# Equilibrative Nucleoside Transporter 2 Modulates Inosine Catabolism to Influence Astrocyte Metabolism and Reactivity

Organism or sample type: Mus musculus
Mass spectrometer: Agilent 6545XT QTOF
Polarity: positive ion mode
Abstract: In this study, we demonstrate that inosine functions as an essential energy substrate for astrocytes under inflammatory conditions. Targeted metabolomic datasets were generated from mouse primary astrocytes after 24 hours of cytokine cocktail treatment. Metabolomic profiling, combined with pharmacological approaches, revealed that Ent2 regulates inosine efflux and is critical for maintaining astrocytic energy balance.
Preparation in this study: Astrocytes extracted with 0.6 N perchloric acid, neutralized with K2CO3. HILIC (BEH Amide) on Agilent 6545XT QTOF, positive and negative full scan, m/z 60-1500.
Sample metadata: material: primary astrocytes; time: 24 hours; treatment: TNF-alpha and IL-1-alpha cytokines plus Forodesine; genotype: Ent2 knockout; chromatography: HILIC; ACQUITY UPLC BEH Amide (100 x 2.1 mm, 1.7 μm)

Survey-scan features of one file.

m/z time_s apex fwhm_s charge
213.104 81 3.6e2 4 -
228.170 82 8.1e2 5 -
155.070 82 4.4e2 17 -
608.845 82 4.0e2 3 -
185.128 82 3.9e2 5 -
85.910 82 3.8e2 24 -
83.085 82 3.6e2 2 -
313.186 82 2.8e2 3 -
86.060 82 1.4e3 13 -
782.472 82 7.8e2 5 1
531.816 82 6.9e2 4 2
553.828 82 6.9e2 4 2
487.790 82 5.1e2 4 -
153.091 82 5.1e2 9 -
597.854 82 4.3e2 3 -
465.777 82 3.9e2 3 -
512.985 82 3.8e2 5 3
269.161 82 3.6e2 4 -
586.832 82 3.5e2 4 -
498.310 82 3.1e2 3 -
496.303 83 1.5e3 5 2
244.190 83 1.2e3 3 -
206.101 83 1.2e3 6 -
100.040 83 1.1e3 7 -
128.070 83 1.0e3 10 -
474.290 83 1.0e3 4 2
143.117 83 6.3e2 11 -
575.841 83 5.3e2 4 -
209.154 83 4.8e2 4 -
186.159 83 4.1e2 4 -
452.277 83 3.1e2 3 -
166.086 83 2.8e2 6 -
203.139 83 1.4e3 5 -
760.459 83 1.3e3 6 2
198.185 83 9.7e2 3 -
227.165 83 8.5e2 3 -
208.170 83 6.7e2 3 -
509.802 83 6.0e2 4 2
542.336 83 5.3e2 4 3
527.660 83 4.4e2 5 -
557.011 83 4.2e2 5 3
782.973 84 6.6e2 5 2
161.093 84 6.3e2 8 -
804.485 84 5.0e2 5 2
56.049 84 3.4e2 6 -
199.191 84 3.2e2 7 -
225.132 85 7.3e2 10 -
84.986 85 3.7e2 4 -
223.976 85 3.3e2 6 -
250.986 85 3.2e2 5 -
93.070 85 6.0e2 24 -
399.346 85 5.7e2 9 -
245.186 85 5.4e2 3 -
157.085 85 4.6e2 9 -
97.065 86 1.3e3 11 -
113.071 86 8.1e2 8 -
277.162 86 7.0e2 7 -
94.065 86 4.0e2 3 -
425.362 86 3.4e2 8 -
131.038 86 1.1e3 5 -
288.216 86 7.1e2 4 -
170.092 86 5.9e2 7 -
116.071 86 5.4e2 9 -
211.120 86 5.2e2 5 -
139.050 86 4.6e2 10 -
70.065 86 4.0e2 8 -
271.074 86 3.9e2 2 -
179.106 86 3.8e2 7 -
421.328 86 3.6e2 10 -
202.105 86 2.6e2 2 -
124.025 87 6.8e2 18 -
113.115 87 3.2e2 10 -
107.049 87 2.6e2 5 -
83.085 87 2.4e2 2 -
104.071 87 1.0e3 10 -
183.101 87 7.0e2 19 -
404.087 87 6.2e2 4 -
212.165 87 6.0e2 3 -
137.097 87 4.8e2 10 -
391.284 87 4.0e2 9 -
461.133 87 3.4e2 2 -
141.065 87 3.1e2 4 -
138.066 88 1.2e3 11 -
283.949 88 1.2e3 4 -
383.989 88 9.0e2 4 -
222.113 88 5.0e2 5 -
336.974 88 4.0e2 4 -
96.045 88 3.7e2 5 -
252.157 88 3.9e2 3 -
103.086 89 1.2e3 15 -
283.212 89 6.6e2 7 -
467.246 89 5.0e2 4 -
241.030 89 8.2e2 7 -
306.976 89 4.8e2 6 -
263.012 90 7.1e2 8 -
562.972 90 4.4e2 4 -
503.036 90 3.6e2 3 -
525.016 91 3.6e2 3 -
322.950 92 4.8e2 6 -
316.942 92 3.6e2 6 -
159.007 94 8.6e2 10 -
213.032 94 4.5e2 11 -
143.030 95 9.8e2 11 -
203.062 95 3.5e2 4 -
288.288 100 4.1e2 11 -
129.023 100 1.1e3 14 -
160.901 100 9.8e2 18 -
84.045 101 1.1e3 8 -
123.055 101 6.3e2 19 -
124.076 101 5.4e2 4 -
75.091 101 3.9e2 6 -
168.065 101 6.2e2 9 -
80.050 102 8.8e2 9 -
229.100 102 6.0e2 6 -
99.092 102 6.1e2 5 -
163.053 102 4.8e2 10 -
199.983 102 3.2e2 13 -
139.075 103 6.5e2 15 -
178.134 103 1.2e3 8 -
82.998 103 4.9e2 18 -
393.285 103 3.8e2 17 -
250.891 103 3.2e2 10 -
112.095 104 4.1e2 16 -
142.122 104 3.5e2 10 -
167.106 104 7.0e2 13 -
130.086 104 4.9e2 18 -
123.117 104 2.9e2 4 -
234.917 104 2.5e2 4 -
100.076 105 3.4e2 3 -
81.070 106 7.1e2 14 -
70.065 106 5.4e2 16 -
200.038 106 5.2e2 7 -
85.028 106 4.5e2 6 -
223.977 106 5.6e2 12 -
110.071 106 5.5e2 13 -
85.910 106 3.4e2 5 -
197.104 107 4.6e2 4 -
372.077 107 2.9e2 3 -
262.981 107 2.9e2 6 -
211.133 107 2.8e2 5 -
195.122 107 4.2e2 15 -
74.096 107 3.4e2 11 -
123.081 108 1.2e3 15 -
103.955 108 1.1e3 11 -
317.200 108 7.9e2 3 -
466.220 108 4.5e2 6 -
90.110 108 4.1e2 4 -
132.101 108 3.3e2 5 -
201.102 108 7.6e2 12 -
152.070 108 7.1e2 15 -
165.091 108 3.0e2 5 -
251.982 108 2.8e2 5 -
109.076 109 5.7e2 20 -
181.059 109 4.1e2 8 -
95.086 109 7.1e2 14 -
105.953 109 5.4e2 10 -
141.091 109 4.6e2 9 -
155.108 109 3.7e2 6 -
228.194 109 3.3e2 8 -
110.096 110 7.3e2 15 -
86.071 110 7.0e2 9 -
153.138 110 4.3e2 19 -
75.091 110 4.0e2 5 -
198.196 110 6.5e2 19 -
109.101 110 5.7e2 14 -
155.070 110 4.7e2 9 -
117.110 110 4.2e2 9 -
304.210 110 3.9e2 4 -
237.196 110 3.8e2 19 -
241.003 110 3.2e2 7 -
226.082 111 1.1e3 8 -
122.081 111 8.6e2 11 -
104.071 111 8.1e2 10 -
196.144 111 5.9e2 4 -
124.024 111 5.8e2 16 -
118.122 111 5.4e2 5 -
100.112 111 5.0e2 3 -
128.070 111 4.4e2 11 -
290.122 111 3.7e2 4 -
298.096 111 3.4e2 7 -
100.077 111 2.9e2 4 -
148.097 111 2.6e2 2 -
86.060 111 1.1e3 14 -
175.001 111 5.4e2 4 -
96.080 111 5.0e2 15 -
153.091 111 4.5e2 12 -
93.070 111 4.4e2 14 -
83.085 111 4.1e2 6 -
367.281 111 3.6e2 2 -
93.044 112 8.6e2 11 -
113.060 112 6.2e2 11 -
152.022 112 3.7e2 4 -
103.086 112 1.2e3 7 -
97.065 112 1.2e3 14 -
231.080 112 1.1e3 4 -
272.185 112 8.6e2 7 -
247.074 112 7.9e2 9 -
376.183 112 7.4e2 6 -
80.948 112 7.2e2 3 -
96.922 112 6.7e2 2 -
